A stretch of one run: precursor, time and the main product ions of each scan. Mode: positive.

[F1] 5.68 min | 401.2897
401.2884 | 100
399.2780 | 5
383.3238 | 7
373.9579 | 7
357.9928 | 5
356.9890 | 11
349.8719 | 9
348.2196 | 5
332.9693 | 5
317.6994 | 5
300.9421 | 5
286.8404 | 4
251.2000 | 6
233.0967 | 5
217.9871 | 5
205.1076 | 5
199.0685 | 4
198.9631 | 5
172.0609 | 8
137.0256 | 7

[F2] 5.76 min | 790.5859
790.5938 | 100
753.0032 | 6
728.0475 | 7
675.4697 | 9
621.2678 | 6
617.2227 | 6
611.2323 | 6
596.3751 | 10
589.0459 | 6
581.3537 | 6
555.0087 | 7
547.0519 | 8
507.7336 | 6
497.9831 | 7
479.0332 | 7
474.1989 | 5
462.8951 | 7
418.0429 | 6
408.0618 | 6
400.8997 | 8
389.0707 | 6
380.2740 | 8
359.2206 | 8
349.2608 | 8
321.2364 | 6
274.1151 | 8
233.1704 | 9
231.1484 | 9
223.1282 | 7
175.1297 | 9
175.1132 | 8
165.0918 | 12
117.0900 | 24
115.0767 | 8
99.0774 | 8
80.9457 | 10

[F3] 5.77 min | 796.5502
796.5485 | 100
794.5440 | 3
793.6063 | 6
790.9703 | 5
789.1542 | 3
759.0088 | 5
748.9400 | 3
747.9887 | 6
723.0250 | 3
697.1274 | 5
662.9774 | 3
657.9120 | 4
645.3206 | 3
603.4027 | 3
558.2637 | 4
540.7444 | 5
524.0715 | 3
514.0582 | 4
487.2557 | 3
466.2008 | 3
464.7486 | 6
420.0911 | 3
412.2576 | 3
392.6875 | 3
250.0751 | 5
198.1148 | 4
168.9538 | 3
159.0912 | 5
159.0747 | 4
124.0743 | 4

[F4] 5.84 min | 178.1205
178.1239 | 100
153.9552 | 5
149.0093 | 10
119.0471 | 16
91.0548 | 5

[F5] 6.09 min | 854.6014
854.5931 | 100
852.3459 | 12
851.6341 | 22
835.5629 | 10
820.7396 | 14
819.7112 | 12
809.9915 | 7
779.5550 | 9
751.0021 | 12
699.5066 | 9
679.8102 | 17
650.7718 | 12
627.0397 | 9
621.4052 | 11
532.5159 | 15
494.2837 | 9
490.0465 | 11
479.2662 | 9
461.2949 | 15
449.9783 | 8
436.1625 | 9
372.1943 | 10
371.1800 | 11
357.2030 | 12
349.9724 | 9
349.1867 | 8
329.1115 | 12
149.0191 | 13
134.0907 | 13
115.9534 | 13

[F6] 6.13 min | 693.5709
633.5135 | 7
554.5354 | 14
553.5377 | 47
552.6217 | 6
552.5374 | 100
552.4529 | 5
534.5271 | 14
524.4889 | 7
522.5358 | 6
520.5157 | 6
506.5005 | 6
443.2226 | 6
441.3167 | 6
437.1866 | 6
397.2614 | 7
361.7360 | 9
349.0660 | 8
326.3075 | 14
308.2954 | 22
292.7921 | 9
289.0027 | 9
285.2767 | 6
211.1095 | 7
204.1093 | 11
180.1685 | 8
83.0230 | 9

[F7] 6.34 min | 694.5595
694.5685 | 17
692.4604 | 7
679.4185 | 5
675.4078 | 4
673.7935 | 4
633.0837 | 4
554.5338 | 7
553.5406 | 36
552.5342 | 100
552.4611 | 4
535.5452 | 12
534.5164 | 5
524.5045 | 3
520.5206 | 6
475.2809 | 4
463.1867 | 5
382.8432 | 5
365.1090 | 5
365.0389 | 4
327.3035 | 5
326.3083 | 16
322.0219 | 5
308.2908 | 4
286.9951 | 5
285.3033 | 5
284.2973 | 10
267.2974 | 5
266.2923 | 4
202.9833 | 7
202.1725 | 4
178.1658 | 4
165.8518 | 5
147.0665 | 5
140.9579 | 5
137.0789 | 5
87.0461 | 5

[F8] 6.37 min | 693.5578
693.5567 | 21
690.4865 | 6
685.5459 | 4
652.8159 | 4
600.7135 | 5
587.9292 | 5
584.4015 | 4
575.0330 | 7
554.5435 | 19
553.5396 | 21
552.5356 | 100
552.4642 | 4
550.5787 | 4
550.5076 | 5
534.5264 | 12
522.5247 | 8
520.5220 | 4
504.5226 | 7
490.3488 | 5
476.4814 | 5
340.3326 | 6
326.2769 | 8
318.2049 | 5
317.2529 | 6
311.0096 | 6
308.2993 | 12
297.2127 | 4
280.2539 | 6
267.2905 | 11
264.2715 | 8
263.0678 | 6
250.8073 | 7
248.1481 | 6
211.1165 | 5
109.1039 | 4
103.0375 | 5

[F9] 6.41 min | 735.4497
735.4510 | 100
733.4818 | 7
732.3911 | 8
731.4663 | 9
723.1049 | 6
722.3126 | 8
690.4583 | 12
689.4391 | 16
619.4308 | 7
619.2798 | 10
605.4083 | 8
593.0162 | 8
591.5447 | 12
580.1819 | 14
554.9909 | 6
540.1486 | 6
520.2503 | 9
502.1266 | 7
498.2760 | 10
464.3011 | 8
448.1332 | 6
435.3846 | 6
388.1492 | 9
378.2501 | 8
375.2601 | 7
367.0968 | 6
331.0385 | 8
309.1021 | 12
262.1755 | 6
257.2516 | 9
220.1154 | 8
198.0871 | 7
188.0278 | 8
179.0527 | 5
175.0914 | 7
112.9966 | 6

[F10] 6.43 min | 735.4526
735.4433 | 100
729.3801 | 5
727.3735 | 5
689.4437 | 15
672.9108 | 5
631.3967 | 17
593.5434 | 6
566.2980 | 8
438.1932 | 5
356.3180 | 7
341.1859 | 6
313.0641 | 9
308.0883 | 6
263.1535 | 5
242.2878 | 5
237.0506 | 5
204.1356 | 7
199.1278 | 7
183.0613 | 8
168.0735 | 7
165.0907 | 5
139.0727 | 6
107.0298 | 5

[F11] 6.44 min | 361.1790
361.1771 | 100
359.1964 | 11
342.2425 | 8
307.2692 | 13
301.2593 | 6
269.9354 | 7
252.2113 | 10
242.0097 | 5
202.9947 | 7
188.0636 | 7
176.1119 | 8
133.0622 | 12
133.0337 | 10
77.0059 | 6

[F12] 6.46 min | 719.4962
719.4985 | 100
717.7380 | 6
717.5297 | 5
717.0722 | 6
716.4639 | 6
715.5328 | 10
715.4838 | 5
714.9609 | 8
681.1337 | 7
657.8501 | 7
654.2675 | 7
650.5063 | 8
605.3498 | 8
595.0502 | 6
586.7134 | 9
532.5339 | 7
519.2189 | 5
465.4487 | 6
458.1491 | 9
355.2603 | 9
233.1759 | 9
224.8417 | 6
207.1095 | 7
192.1633 | 14
177.1669 | 7

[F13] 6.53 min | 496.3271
496.3257 | 100
494.3157 | 8
485.3395 | 8
476.3093 | 7
463.0080 | 9
455.2320 | 11
453.4151 | 11
440.4058 | 6
436.7717 | 5
433.2747 | 5
430.6564 | 19
391.7984 | 7
386.3721 | 6
362.7393 | 8
352.0625 | 6
321.0144 | 10
307.1144 | 13
305.1525 | 10
301.9611 | 8
269.1106 | 7
268.1539 | 6
254.1449 | 8
244.1716 | 12
186.1237 | 20
175.1346 | 7
173.1205 | 9
131.0900 | 11
117.0897 | 23
109.1018 | 8
98.9863 | 8
88.0896 | 8

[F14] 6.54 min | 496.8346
496.8340 | 100
495.3163 | 5
495.2384 | 9
464.3078 | 8
457.6767 | 11
444.2999 | 9
435.1856 | 5
426.2172 | 7
386.3865 | 6
315.0372 | 6
277.0756 | 6
256.2304 | 6
207.1696 | 9
183.0820 | 6
175.1277 | 10
156.0821 | 6
110.0707 | 8

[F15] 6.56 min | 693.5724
683.3981 | 5
650.5037 | 4
597.3745 | 5
581.0899 | 5
555.5395 | 7
554.5582 | 7
554.3373 | 7
553.5454 | 38
552.5308 | 100
552.4488 | 6
548.3676 | 5
537.5327 | 6
535.5149 | 8
534.5312 | 11
525.5001 | 9
523.4927 | 9
522.4938 | 8
499.0346 | 10
412.3561 | 9
405.0338 | 9
393.2949 | 9
392.8104 | 11
376.0915 | 5
367.2831 | 9
327.3005 | 5
326.3125 | 9
308.3055 | 7
306.0951 | 6
266.2795 | 7
264.2667 | 7
243.9499 | 5
242.2479 | 8
226.2068 | 8
198.1094 | 8
166.0824 | 8
125.0973 | 7

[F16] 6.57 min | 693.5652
693.5691 | 28
691.3217 | 5
690.5643 | 5
676.5514 | 5
648.0153 | 4
603.0281 | 5
555.5494 | 5
554.5507 | 9
553.5375 | 22
553.4631 | 6
552.5383 | 100
552.4482 | 6
534.5289 | 8
522.5408 | 5
521.5031 | 6
516.5181 | 4
502.4791 | 4
496.1858 | 4
466.6962 | 5
459.8860 | 4
438.3926 | 4
353.1379 | 5
327.3128 | 11
326.3020 | 6
309.2904 | 4
298.8105 | 6
280.3055 | 5
267.2872 | 9
210.9406 | 5
209.0193 | 5
165.0099 | 4
142.0268 | 5
136.0068 | 6
130.1060 | 4
128.0683 | 4
107.0460 | 4

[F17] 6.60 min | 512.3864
510.4097 | 5
489.2564 | 5
474.3524 | 6
427.3178 | 6
371.3567 | 6
370.3499 | 5
369.3509 | 15
367.1138 | 6
256.2701 | 7
255.1193 | 5
251.0088 | 8
243.2096 | 6
235.9552 | 5
234.9689 | 7
223.2106 | 8
203.1716 | 5
182.1476 | 7
177.1102 | 7
175.0618 | 8
149.1366 | 5
142.0254 | 100
109.1019 | 8
83.0837 | 6
80.0278 | 8

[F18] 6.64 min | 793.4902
793.4897 | 100
791.5740 | 5
790.5895 | 7
789.5545 | 8
789.4368 | 6
788.9904 | 6
750.4961 | 5
749.4845 | 8
747.5169 | 5
721.3925 | 4
657.0101 | 7
633.4007 | 5
623.5018 | 4
609.2443 | 4
586.6475 | 5
577.2617 | 4
507.4436 | 9
466.7392 | 4
466.1454 | 5
455.1072 | 6
454.1776 | 5
410.2207 | 4
393.0010 | 10
391.1496 | 5
381.0878 | 7
355.2471 | 10
292.8925 | 5
261.9658 | 5
201.1625 | 4
184.0750 | 4
183.0657 | 6
167.0889 | 9
149.0947 | 5
146.0883 | 4
139.0760 | 4
130.1011 | 5

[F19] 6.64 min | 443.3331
443.3341 | 100
441.3548 | 6
441.3195 | 8
441.1739 | 6
425.3051 | 9
384.8912 | 7
357.1307 | 5
284.1094 | 5
259.2965 | 12
231.1230 | 9
110.0661 | 7

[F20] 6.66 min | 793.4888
793.4974 | 100
791.5644 | 11
791.4190 | 9
790.5693 | 4
790.2781 | 6
789.5358 | 12
786.9225 | 5
774.5568 | 4
748.4272 | 4
747.9249 | 5
747.5002 | 9
733.4695 | 9
696.7814 | 6
689.9056 | 4
689.4277 | 5
513.1454 | 5
481.4110 | 5
466.3083 | 5
411.1877 | 7
410.2258 | 7
327.2710 | 10
300.1376 | 5
286.9091 | 5
280.8790 | 6
277.1842 | 10
253.1403 | 7
243.0787 | 8
242.2935 | 5
139.0719 | 5
89.0497 | 7
87.0453 | 8

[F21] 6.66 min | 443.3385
443.3377 | 100
441.2666 | 8
414.1707 | 8
388.1602 | 7
327.1748 | 8
299.2517 | 12
244.0986 | 5
203.1844 | 7

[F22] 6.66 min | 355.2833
355.2811 | 100
338.3744 | 6
332.3067 | 7
331.2974 | 27
313.2846 | 14
253.1791 | 9
209.1575 | 8
181.1196 | 9
147.0851 | 11
115.9622 | 10
115.0560 | 9
113.0763 | 6
93.0371 | 13
85.0977 | 8
84.0806 | 5

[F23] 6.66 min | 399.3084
399.3119 | 100
397.2208 | 7
366.9932 | 6
357.2157 | 5
353.3203 | 4
328.2049 | 7
326.8768 | 4
299.1716 | 11
294.1151 | 8
284.9737 | 5
278.0960 | 8
274.8596 | 7
271.0001 | 10
205.1693 | 6
181.1202 | 5
160.0977 | 5
159.1165 | 5
141.9589 | 10
135.0643 | 7

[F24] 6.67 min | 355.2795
355.2825 | 100
350.3306 | 6
341.2010 | 7
339.2298 | 11
331.3047 | 25
326.4063 | 7
313.2916 | 11
310.3410 | 10
298.2447 | 7
291.1933 | 7
279.1570 | 5
275.2053 | 7
253.2556 | 7
245.2255 | 6
230.9700 | 10
229.0091 | 11
220.2139 | 7
183.1602 | 10
175.1511 | 7
174.1244 | 9
143.0926 | 10
130.9879 | 11
95.0840 | 7
93.0397 | 10

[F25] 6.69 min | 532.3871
530.4346 | 53
529.3276 | 50
529.0554 | 83
518.3975 | 100
514.4343 | 64
513.3849 | 53
490.4084 | 67
483.1183 | 44
424.3564 | 47
405.3990 | 50
404.3850 | 56
404.2037 | 100
402.3727 | 44
353.2646 | 83
352.1284 | 64
280.9378 | 86
267.0177 | 44
240.9909 | 89
220.7501 | 53
216.1682 | 50
200.9981 | 69
155.1005 | 86
143.0448 | 61

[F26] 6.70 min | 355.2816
355.2797 | 100
353.2858 | 2
333.3008 | 2
332.2695 | 3
331.3036 | 14
331.2630 | 4
313.2888 | 4
313.2667 | 2
310.3513 | 3
299.1202 | 2
295.2759 | 2
293.1813 | 3
275.2445 | 3
247.1670 | 3
221.1495 | 4
208.2253 | 2
203.1785 | 3
180.9032 | 2
166.1276 | 3
150.9711 | 2
147.0847 | 3
147.0641 | 2
135.0807 | 2
134.0442 | 3
131.0714 | 3
95.0156 | 6
89.0368 | 3
77.0068 | 3

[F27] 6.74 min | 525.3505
525.3563 | 100
522.4138 | 6
509.4128 | 5
447.2962 | 5
428.3578 | 5
327.2021 | 14
314.1968 | 5
242.2819 | 15
234.1817 | 5
233.1704 | 7
227.2471 | 5
177.1167 | 8
164.9115 | 6
142.0292 | 13
139.0832 | 6
133.0848 | 6
117.0943 | 21
115.0773 | 7
103.0378 | 6
97.1031 | 6
97.0641 | 7
89.0633 | 13

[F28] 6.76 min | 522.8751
521.3663 | 40
520.4197 | 46
520.2623 | 100
519.2950 | 44
505.3484 | 50
487.3854 | 42
484.7876 | 64
447.2563 | 60
422.3693 | 52
355.2075 | 58
328.2014 | 38
322.7460 | 34
281.1785 | 56
273.1621 | 62
252.2825 | 48
248.1792 | 42
244.1512 | 60
233.1744 | 54
209.1626 | 74
183.0777 | 66
179.1755 | 40
175.1360 | 86
163.0950 | 50
162.0899 | 72
156.9490 | 32
143.0255 | 56
140.1469 | 72
136.0735 | 60
135.0948 | 46
118.0958 | 44
117.0925 | 94
99.0811 | 78
86.0897 | 54
85.0330 | 74

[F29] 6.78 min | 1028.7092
1028.7140 | 100
1027.0558 | 7
1026.7395 | 10
1025.5599 | 8
1024.8066 | 7
1024.4388 | 10
1001.2140 | 11
969.6688 | 12
833.4380 | 11
797.4762 | 7
794.5370 | 8
770.0359 | 9
752.4357 | 7
623.4305 | 9
469.1620 | 7
395.1424 | 18
384.9270 | 8
369.0026 | 10
273.1804 | 9
269.0926 | 11
263.1292 | 8
253.1433 | 16
226.1036 | 10

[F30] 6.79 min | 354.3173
352.0001 | 19
332.3107 | 54
331.2980 | 100
315.2950 | 36
309.0322 | 38
278.2898 | 30
272.2183 | 28
147.0797 | 26
130.0663 | 35
129.0938 | 29
128.0975 | 36
100.0786 | 34
75.0258 | 48

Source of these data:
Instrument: maXis
Study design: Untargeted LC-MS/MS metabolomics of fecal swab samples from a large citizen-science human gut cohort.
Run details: run type: blank
Dataset: AmericanGut3K dataset
